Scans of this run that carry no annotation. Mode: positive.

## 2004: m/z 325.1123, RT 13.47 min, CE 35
mz,intensity
150.016,3
179.892,2
212.131,5
213.214,3
224.152,6
233.176,10
234.126,7
245.971,5
252.166,18
258.210,3
260.070,3
264.144,5
268.296,15
269.260,100
270.122,15
272.195,3
290.065,8
298.248,12
307.318,3
308.115,64
316.890,2

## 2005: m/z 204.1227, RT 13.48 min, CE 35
mz,intensity
59.934,6
96.007,4
113.931,20
125.947,14
126.998,3
137.995,10
143.938,30
144.942,100
150.005,3
155.944,7
168.017,39
186.009,29
186.971,3

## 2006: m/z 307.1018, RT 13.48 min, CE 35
mz,intensity
144.060,7
144.894,7
152.940,5
162.876,6
164.032,18
171.120,5
207.133,6
216.896,8
219.127,6
223.116,7
229.088,14
234.864,5
241.064,4
243.097,9
247.162,13
253.067,6
261.130,14
271.038,21
277.215,5
279.097,17
286.297,5
289.095,100

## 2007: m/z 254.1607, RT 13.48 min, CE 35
mz,intensity
194.093,67
195.074,100
212.184,5
220.094,4
237.100,58

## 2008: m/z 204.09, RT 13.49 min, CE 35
mz,intensity
60.006,6
84.885,50
95.946,4
113.979,17
125.990,10
127.011,2
137.953,6
143.941,22
144.972,100
150.053,2
156.034,7
162.112,3
167.980,29
186.080,31
187.158,2

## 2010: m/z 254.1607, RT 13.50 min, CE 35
mz,intensity
194.109,62
195.141,100
212.138,5
220.232,5
237.125,56

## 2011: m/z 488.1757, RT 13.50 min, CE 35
mz,intensity
147.022,3
164.979,18
182.009,100
288.796,3
470.153,6
475.918,2
478.576,2

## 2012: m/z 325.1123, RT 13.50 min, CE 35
mz,intensity
123.875,7
158.031,11
164.056,19
171.922,7
236.198,7
238.192,8
241.066,8
241.768,20
244.987,20
248.064,11
254.105,25
254.758,7
259.953,19
266.101,15
267.971,18
269.238,44
272.154,28
290.050,72
291.028,7
308.187,100
309.301,23
320.375,13

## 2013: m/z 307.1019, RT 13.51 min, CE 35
mz,intensity
129.031,7
157.206,4
162.900,10
163.945,37
182.895,4
199.041,7
203.969,5
206.944,4
211.129,10
217.126,6
228.995,10
236.082,3
240.858,8
243.184,8
244.952,5
259.275,4
265.035,11
270.967,28
277.149,5
288.971,100
297.244,5
298.916,9

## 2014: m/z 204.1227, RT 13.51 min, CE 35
mz,intensity
60.035,4
83.939,2
84.909,46
113.972,24
125.928,22
126.969,4
137.966,11
143.988,47
145.027,100
149.951,4
155.954,10
167.999,42
174.101,2
186.005,39
187.079,3

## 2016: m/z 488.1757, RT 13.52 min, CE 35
mz,intensity
146.980,2
164.984,15
182.011,100
470.116,5

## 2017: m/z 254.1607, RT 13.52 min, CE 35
mz,intensity
194.112,68
195.096,100
212.164,5
220.141,5
237.128,48

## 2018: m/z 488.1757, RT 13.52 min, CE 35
mz,intensity
165.033,14
166.051,5
182.026,100
183.100,32
407.004,2
435.176,4
439.347,10
440.322,5
453.758,4
470.193,4
471.130,13
472.516,3
476.702,6
477.459,3
479.915,16
480.783,3

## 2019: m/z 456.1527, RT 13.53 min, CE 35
mz,intensity
149.901,17
276.124,9
294.122,9
341.216,6
365.098,5
402.302,8
405.830,5
419.453,9
420.377,8
423.727,7
426.813,15
427.881,63
429.880,9
431.520,14
435.837,7
437.487,82
438.231,100
444.223,7
446.418,14
447.117,16
449.505,21
450.113,5

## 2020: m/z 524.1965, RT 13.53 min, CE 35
mz,intensity
165.006,22
182.020,100
324.938,7
343.008,5
344.040,6
361.867,9
401.205,5
441.516,4
442.120,4
464.027,6
475.910,26
482.514,3
492.332,4
504.687,4
505.402,7
506.202,23
509.802,3
511.039,9
511.812,22
512.535,4
514.486,15
515.428,12

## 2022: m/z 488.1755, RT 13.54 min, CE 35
mz,intensity
146.970,3
165.070,16
181.983,100
469.692,3
470.330,2

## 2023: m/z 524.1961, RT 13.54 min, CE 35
mz,intensity
165.069,18
182.075,100
324.925,7
342.898,8
344.235,8
362.180,7
442.443,5
458.083,7
463.725,8
469.659,6
473.731,4
475.881,41
481.203,6
495.476,5
497.502,5
505.424,11
506.385,26
511.006,13
511.726,25
512.414,5
514.895,13
515.569,5

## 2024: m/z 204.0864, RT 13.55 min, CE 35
mz,intensity
60.003,5
83.932,6
84.937,48
95.881,9
96.955,2
113.896,33
125.931,47
127.012,8
138.010,17
143.919,77
144.917,100
150.074,3
156.057,17
161.975,2
167.910,64
186.006,57
187.061,5

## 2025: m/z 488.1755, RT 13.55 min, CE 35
mz,intensity
164.985,20
165.994,5
181.992,100
183.078,55
357.204,6
387.082,3
423.046,3
428.672,5
429.780,3
431.356,8
439.779,6
440.478,3
447.370,6
460.663,9
462.465,4
467.973,3
470.671,8
471.282,24
472.396,3
476.845,29
477.651,4
479.929,12

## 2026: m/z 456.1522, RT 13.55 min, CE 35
mz,intensity
149.945,18
276.186,5
384.284,4
420.287,2
427.735,11
428.421,4
438.234,100
443.729,13
444.396,9
446.476,8
447.373,4

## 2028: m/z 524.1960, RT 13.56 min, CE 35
mz,intensity
163.103,3
165.009,10
182.061,100
325.012,10
343.061,3
344.140,3
415.667,3
434.294,4
451.703,9
463.964,5
469.729,16
474.851,4
475.860,31
482.467,5
487.419,5
505.019,5
506.086,29
511.020,5
511.770,13
512.503,5
514.396,17
515.373,22

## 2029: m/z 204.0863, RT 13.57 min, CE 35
mz,intensity
59.984,7
84.029,5
84.974,47
95.966,9
97.011,4
113.980,44
125.930,45
126.920,8
137.972,23
143.934,100
145.028,95
149.959,3
156.063,21
162.049,6
162.846,3
167.942,92
174.044,4
185.980,67
187.000,4

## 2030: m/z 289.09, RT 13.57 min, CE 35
mz,intensity
117.022,7
127.029,14
144.960,11
163.017,4
168.985,4
173.077,5
188.894,4
198.968,12
206.989,6
211.022,6
216.890,5
222.875,5
225.140,6
229.074,10
235.188,6
241.073,7
242.982,12
253.101,26
259.071,3
260.974,7
271.041,100
280.260,4

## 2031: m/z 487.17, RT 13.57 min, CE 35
mz,intensity
261.228,3
366.857,2
385.442,5
387.675,4
389.128,2
396.257,3
411.455,2
414.340,3
426.661,6
432.820,3
436.158,4
437.516,3
444.489,19
445.385,2
459.555,19
460.511,6
466.399,3
469.333,9
473.240,6
474.658,9
477.536,100
480.562,3

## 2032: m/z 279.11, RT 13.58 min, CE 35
mz,intensity
117.019,4
167.134,7
175.096,11
177.039,7
189.118,6
194.062,4
196.973,4
201.066,11
210.950,7
215.035,10
217.226,6
232.196,6
233.082,28
236.128,10
237.219,14
243.108,12
248.054,8
249.232,10
251.010,16
252.293,8
261.051,100
262.127,7

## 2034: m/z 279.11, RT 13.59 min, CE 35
mz,intensity
164.974,31
194.889,3
200.956,8
207.228,3
213.184,2
215.066,4
217.257,3
218.871,18
221.127,3
224.792,18
230.959,19
232.935,12
235.259,4
237.158,7
243.067,48
246.310,4
248.799,7
251.111,6
260.983,100

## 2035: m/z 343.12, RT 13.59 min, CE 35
mz,intensity
139.174,9
166.117,26
168.995,9
181.049,12
191.220,20
213.192,47
214.138,22
217.019,8
230.216,11
246.887,10
261.064,9
276.902,11
283.336,32
296.312,25
297.257,11
301.231,11
307.066,19
324.942,100
325.913,24
327.072,15
334.714,25
336.828,8

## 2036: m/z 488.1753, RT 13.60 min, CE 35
mz,intensity
165.015,13
166.177,14
182.010,100
183.011,54
308.355,8
327.208,7
403.126,7
428.900,6
431.142,16
437.444,7
440.063,21
440.729,7
443.413,6
449.255,7
456.904,6
460.807,8
469.808,12
471.160,75
472.023,15
477.133,48
479.683,29
480.585,20

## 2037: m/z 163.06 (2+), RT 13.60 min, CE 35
mz,intensity
96.899,3
99.069,2
102.887,5
114.837,6
116.882,80
126.914,13
134.848,55
144.952,100

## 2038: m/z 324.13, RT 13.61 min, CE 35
mz,intensity
212.224,2
268.202,100
288.029,3
306.202,3

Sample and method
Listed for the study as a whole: food metagenome, blank sample
Instrument: LTQ-FT (Thermo Fisher Scientific)
Sample: organism: food metagenome; food: Lactic acid bacteria beverages
Title: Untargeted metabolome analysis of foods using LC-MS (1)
